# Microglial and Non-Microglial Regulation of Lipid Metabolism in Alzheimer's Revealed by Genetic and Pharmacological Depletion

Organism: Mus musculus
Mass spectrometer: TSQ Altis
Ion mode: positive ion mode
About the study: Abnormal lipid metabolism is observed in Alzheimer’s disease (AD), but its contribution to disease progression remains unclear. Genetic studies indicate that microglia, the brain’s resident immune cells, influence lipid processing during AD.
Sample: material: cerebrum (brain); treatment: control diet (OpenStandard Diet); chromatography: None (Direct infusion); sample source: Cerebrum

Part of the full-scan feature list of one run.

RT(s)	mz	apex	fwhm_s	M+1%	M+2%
41	884.2	2.7e5	15	-	-
41	621.5	2.6e5	21	-	-
41	602.3	2.5e5	16	-	-
41	598.6	2.3e5	14	-	-
41	890.1	2.2e5	7	-	-
42	723.6	1.7e6	4	-	-
42	850.7	1.0e6	4	-	-
42	600.5	6.7e5	6	-	-
42	585.5	3.8e5	57	-	-
42	857.5	3.3e5	13	-	-
42	986.6	3.2e5	19	-	-
42	923.2	2.7e5	14	-	-
42	866.6	2.4e5	267	-	-
43	648.5	4.1e5	12	-	-
43	649.4	3.7e5	8	-	-
43	595.2	3.0e5	14	-	-
43	941.5	2.9e5	13	-	-
43	879.7	2.7e5	289	-	-
43	948.7	2.6e5	20	-	-
43	859.1	2.5e5	19	-	-
43	938.0	2.1e5	18	-	-
44	777.6	1.2e6	12	-	-
44	897.3	3.0e5	7	-	-
44	957.3	2.7e5	23	85	-
44	721.1	2.5e5	18	-	-
44	930.1	2.5e5	10	-	-
44	918.6	2.4e5	10	-	-
44	551.1	2.3e5	8	-	-
44	864.8	2.3e5	22	-	-
44	953.4	2.1e5	25	-	-
45	665.2	4.1e5	10	-	-
45	919.6	2.6e5	24	-	-
45	596.0	2.2e5	6	-	-
46	643.5	8.4e5	4	-	-
46	915.9	6.2e5	8	60	-
46	745.3	4.4e5	12	-	-
46	642.6	3.9e5	13	-	-
46	828.2	3.5e5	9	-	-
46	983.1	2.3e5	274	-	-
46	676.0	2.2e5	14	-	-
